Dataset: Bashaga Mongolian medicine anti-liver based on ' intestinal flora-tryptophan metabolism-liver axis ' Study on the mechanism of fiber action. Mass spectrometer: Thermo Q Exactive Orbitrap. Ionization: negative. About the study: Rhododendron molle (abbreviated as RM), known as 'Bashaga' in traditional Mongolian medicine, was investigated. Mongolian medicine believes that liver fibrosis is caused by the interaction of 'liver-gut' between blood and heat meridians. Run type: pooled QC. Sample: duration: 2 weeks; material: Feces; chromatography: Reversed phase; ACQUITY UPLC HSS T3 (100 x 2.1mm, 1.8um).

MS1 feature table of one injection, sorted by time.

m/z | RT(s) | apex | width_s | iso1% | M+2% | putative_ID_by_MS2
131.081 | 80 | 4.9e6 | 8 | - | - |
174.088 | 80 | 4.7e6 | 8 | - | - |
245.043 | 80 | 4.2e6 | 8 | 7 | 21 |
195.050 | 80 | 3.0e6 | 10 | - | - |
225.007 | 80 | 1.7e6 | 14 | 5 | - |
155.001 | 80 | 1.5e6 | 8 | - | - |
243.018 | 80 | 1.4e6 | 12 | - | - |
182.996 | 80 | 1.1e6 | 10 | - | - |
259.013 | 80 | 8.2e5 | 10 | - | - |
225.061 | 80 | 7.8e5 | 14 | - | - |
394.021 | 80 | 7.2e5 | 10 | - | - |
185.012 | 80 | 6.0e5 | 6 | - | - |
209.066 | 80 | 5.7e5 | 8 | - | - |
235.942 | 80 | 5.6e5 | 8 | - | - |
347.075 | 82 | 5.9e6 | 6 | 9 | 29 |
324.094 | 82 | 1.7e6 | 10 | 12 | - |
213.007 | 82 | 1.4e6 | 12 | - | - |
211.001 | 82 | 8.8e5 | 8 | - | - |
315.014 | 82 | 5.4e5 | 8 | - | - |
256.059 | 84 | 1.3e7 | 8 | 9 | 34 |
273.910 | 84 | 4.2e6 | 8 | - | - |
197.012 | 84 | 4.1e6 | 10 | 6 | 5 |
227.023 | 84 | 3.6e6 | 10 | 7 | 4 |
175.024 | 84 | 3.5e6 | 12 | 7 | - |
275.907 | 84 | 2.7e6 | 8 | - | - |
170.996 | 84 | 1.6e6 | 8 | - | - |
113.023 | 84 | 1.4e6 | 10 | 7 | - |
149.045 | 84 | 1.4e6 | 14 | - | - |
131.034 | 84 | 1.3e6 | 17 | - | - |
309.887 | 84 | 1.1e6 | 8 | - | - |
311.884 | 84 | 1.1e6 | 6 | - | - |
117.927 | 84 | 9.9e5 | 80 | 8 | - |
179.001 | 84 | 9.4e5 | 8 | - | - |
237.933 | 84 | 7.8e5 | 8 | - | - |
316.071 | 84 | 5.5e5 | 8 | - | - |
377.086 | 86 | 4.4e7 | 8 | 13 | 32 |
404.105 | 86 | 1.6e7 | 12 | 14 | 4 |
308.099 | 86 | 8.6e6 | 8 | - | - |
116.927 | 86 | 8.1e6 | 129 | - | - |
179.055 | 86 | 6.5e6 | 16 | 7 | - |
221.066 | 86 | 4.5e6 | 12 | 10 | - |
683.225 | 86 | 3.1e6 | 6 | 26 | - |
516.205 | 86 | 2.4e6 | 6 | - | - |
459.045 | 86 | 2.3e6 | 10 | 19 | - |
437.097 | 86 | 2.2e6 | 8 | - | - |
185.021 | 86 | 2.1e6 | 10 | - | - |
484.016 | 86 | 2.1e6 | 10 | 13 | - |
736.137 | 86 | 2.0e6 | 6 | 29 | - |
139.006 | 86 | 1.9e6 | 8 | - | - |
101.023 | 86 | 1.9e6 | 15 | - | - |
119.034 | 86 | 1.8e6 | 19 | - | - |
431.104 | 86 | 1.7e6 | 8 | 15 | - |
300.039 | 86 | 1.4e6 | 8 | - | - |
143.034 | 86 | 1.3e6 | 12 | 6 | - |
439.075 | 86 | 1.3e6 | 8 | 12 | - |
488.162 | 86 | 1.3e6 | 8 | - | - |
209.012 | 86 | 1.3e6 | 8 | - | - |
263.077 | 86 | 1.2e6 | 10 | - | - |
441.034 | 86 | 1.2e6 | 8 | - | - |
517.141 | 86 | 1.2e6 | 8 | 24 | - |
650.214 | 86 | 9.4e5 | 6 | - | - |
535.152 | 86 | 9.2e5 | 8 | - | - |
498.115 | 86 | 8.6e5 | 6 | - | - |
465.974 | 86 | 8.3e5 | 6 | - | - |
188.997 | 86 | 7.3e5 | 6 | - | - |
341.109 | 88 | 1.5e7 | 12 | 13 | 3 |
387.115 | 88 | 1.1e7 | 10 | 14 | 3 |
161.045 | 88 | 1.1e7 | 12 | 7 | - |
283.078 | 88 | 2.8e6 | 13 | 10 | - |
539.139 | 88 | 2.2e6 | 15 | 18 | 32 |
281.088 | 88 | 1.5e6 | 12 | 12 | - |
447.136 | 88 | 1.3e6 | 6 | - | - |
220.082 | 88 | 1.2e6 | 12 | 6 | - |
266.088 | 88 | 1.1e6 | 12 | - | - |
241.002 | 88 | 9.6e5 | 17 | - | - |
181.017 | 88 | 7.2e5 | 10 | - | - |
549.168 | 90 | 5.3e6 | 11 | - | - |
503.162 | 90 | 3.5e6 | 13 | - | - |
357.104 | 90 | 1.6e6 | 13 | 14 | - |
519.157 | 90 | 1.2e6 | 13 | - | - |
311.098 | 90 | 1.1e6 | 15 | 13 | - |
665.215 | 90 | 9.5e5 | 13 | 33 | - |
194.996 | 90 | 7.1e5 | 13 | - | - |
207.050 | 90 | 5.8e5 | 8 | - | - |
417.125 | 90 | 5.7e5 | 10 | - | - |
428.141 | 90 | 5.6e5 | 11 | 17 | - |
374.094 | 92 | 1.3e6 | 15 | 10 | - |
235.046 | 92 | 9.6e5 | 11 | - | - |
177.040 | 92 | 9.1e5 | 15 | - | - |
459.136 | 92 | 6.5e5 | 11 | 22 | - |
217.083 | 92 | 6.3e5 | 9 | - | - |
483.136 | 92 | 6.0e5 | 11 | - | - |
566.157 | 95 | 2.5e6 | 15 | 20 | - |
445.132 | 95 | 7.4e5 | 13 | 17 | - |
243.899 | 106 | 2.4e6 | 28 | - | - |
245.895 | 108 | 8.8e5 | 28 | 5 | 14 |
197.807 | 114 | 1.3e6 | 30 | - | - |
222.830 | 114 | 1.1e6 | 28 | - | - |
195.810 | 114 | 1.0e6 | 30 | - | - |
224.827 | 114 | 1.0e6 | 28 | 2 | 28 |
134.894 | 114 | 9.1e5 | 8 | - | - |
249.849 | 114 | 6.4e5 | 26 | - | - |
199.804 | 114 | 6.3e5 | 30 | - | - |
350.109 | 125 | 6.8e5 | 23 | 14 | - |
134.046 | 127 | 3.8e6 | 11 | 5 | - |
243.062 | 127 | 2.1e6 | 9 | 9 | - |
145.013 | 127 | 1.7e6 | 9 | 6 | - |
399.115 | 127 | 1.2e6 | 11 | 15 | - |
206.996 | 127 | 7.2e5 | 9 | - | - |
202.029 | 127 | 7.2e5 | 9 | - | - |
245.078 | 127 | 6.4e5 | 9 | - | - |
236.023 | 127 | 5.6e5 | 11 | - | - |
111.019 | 129 | 2.7e6 | 11 | 4 | - |
243.968 | 129 | 2.3e6 | 9 | 9 | - |
299.958 | 129 | 1.0e6 | 9 | - | - |
174.040 | 133 | 5.5e5 | 11 | 6 | 4 |
122.024 | 135 | 8.8e5 | 11 | - | - |
243.899 | 140 | 2.4e6 | 9 | - | - |
197.807 | 140 | 9.5e5 | 11 | - | - |
245.895 | 140 | 9.3e5 | 9 | - | - |
195.810 | 140 | 7.9e5 | 11 | - | - |
224.827 | 140 | 7.6e5 | 11 | - | - |
222.830 | 140 | 7.4e5 | 11 | - | - |
249.849 | 140 | 6.2e5 | 9 | - | - |
207.931 | 140 | 5.6e5 | 17 | - | - |
235.926 | 142 | 6.6e5 | 19 | - | - |
151.025 | 146 | 2.5e7 | 8 | 5 | - |
135.030 | 146 | 7.6e6 | 8 | 5 | - |
290.088 | 146 | 3.7e6 | 10 | 13 | - |
158.045 | 146 | 3.1e6 | 8 | - | - |
167.020 | 146 | 2.2e6 | 8 | - | - |
250.951 | 146 | 2.1e6 | 6 | - | - |
115.920 | 146 | 1.4e6 | 23 | 2 | - |
257.114 | 146 | 1.0e6 | 8 | - | - |
191.001 | 148 | 2.1e6 | 8 | 6 | - |
457.120 | 148 | 1.6e6 | 10 | 17 | - |
128.034 | 148 | 1.2e6 | 8 | - | - |
198.040 | 148 | 1.2e6 | 10 | - | - |
245.114 | 148 | 1.1e6 | 12 | 12 | - |
133.050 | 148 | 1.0e6 | 8 | - | - |
619.173 | 148 | 7.6e5 | 10 | 30 | - |
172.061 | 148 | 6.2e5 | 12 | - | - |
186.040 | 148 | 5.7e5 | 8 | - | - |
200.056 | 148 | 5.7e5 | 12 | - | - |
160.061 | 148 | 5.6e5 | 10 | - | - |
243.062 | 148 | 5.6e5 | 8 | - | - |
188.056 | 150 | 3.5e6 | 10 | - | - |
495.184 | 150 | 1.4e6 | 8 | 20 | - |
264.018 | 150 | 1.1e6 | 12 | 10 | - |
202.072 | 150 | 6.8e5 | 21 | - | - |
206.996 | 152 | 5.6e6 | 10 | 6 | 4 |
251.079 | 152 | 4.9e6 | 10 | 10 | 1 |
292.104 | 152 | 3.4e6 | 10 | 11 | 3 |
392.029 | 152 | 1.5e6 | 10 | 17 | - |
117.018 | 152 | 1.4e6 | 8 | - | - |
227.067 | 152 | 1.3e6 | 8 | - | - |
142.050 | 152 | 1.1e6 | 8 | - | - |
259.130 | 152 | 9.4e5 | 10 | - | - |
266.090 | 152 | 8.0e5 | 10 | - | - |
585.215 | 152 | 6.2e5 | 8 | - | - |
204.981 | 152 | 6.1e5 | 8 | - | - |
182.045 | 154 | 1.4e7 | 8 | 8 | - |
275.023 | 154 | 5.9e6 | 8 | - | - |
138.055 | 154 | 5.1e6 | 10 | 7 | - |
267.074 | 154 | 1.6e6 | 8 | - | - | C10H11N4O5-
305.034 | 157 | 1.1e6 | 8 | - | - |
226.035 | 157 | 9.5e5 | 17 | - | - |
181.036 | 157 | 5.9e5 | 8 | - | - |
273.109 | 157 | 5.3e5 | 8 | - | - |
241.083 | 161 | 2.0e6 | 8 | - | - |
377.091 | 161 | 8.9e5 | 15 | 18 | - |
287.089 | 161 | 6.4e5 | 8 | - | - |
131.034 | 163 | 3.6e6 | 13 | 4 | - |
147.065 | 163 | 1.5e6 | 8 | - | - |
274.094 | 163 | 1.4e6 | 8 | 11 | - |
307.086 | 163 | 1.3e6 | 11 | 13 | - |
218.103 | 165 | 6.9e6 | 10 | 9 | - |
222.041 | 165 | 3.6e6 | 8 | - | - |
318.029 | 165 | 7.5e5 | 10 | - | - |
183.029 | 165 | 6.9e5 | 10 | - | - |
232.028 | 165 | 6.8e5 | 8 | - | - |
162.019 | 165 | 6.5e5 | 8 | - | - |
198.040 | 169 | 1.8e6 | 11 | 8 | - |
204.030 | 169 | 7.6e5 | 11 | - | - |
156.066 | 169 | 6.9e5 | 8 | - | - |
269.151 | 169 | 6.6e5 | 8 | - | - |
206.045 | 171 | 6.9e6 | 8 | 11 | - |
160.040 | 171 | 2.3e6 | 11 | - | - |
162.055 | 171 | 9.5e5 | 8 | - | - |
229.156 | 173 | 6.4e5 | 13 | - | - |
184.061 | 176 | 2.2e6 | 9 | - | - |
115.039 | 176 | 1.8e6 | 9 | - | - |
278.067 | 178 | 1.2e6 | 11 | 14 | - |
239.104 | 178 | 5.9e5 | 9 | - | - |
134.894 | 180 | 1.6e6 | 51 | - | - |
346.116 | 180 | 6.8e5 | 6 | - | - |
181.050 | 182 | 1.4e6 | 8 | - | - |
291.127 | 182 | 1.1e6 | 11 | 17 | 29 |
161.081 | 182 | 9.8e5 | 11 | - | - |
303.145 | 182 | 7.2e5 | 15 | 16 | - |
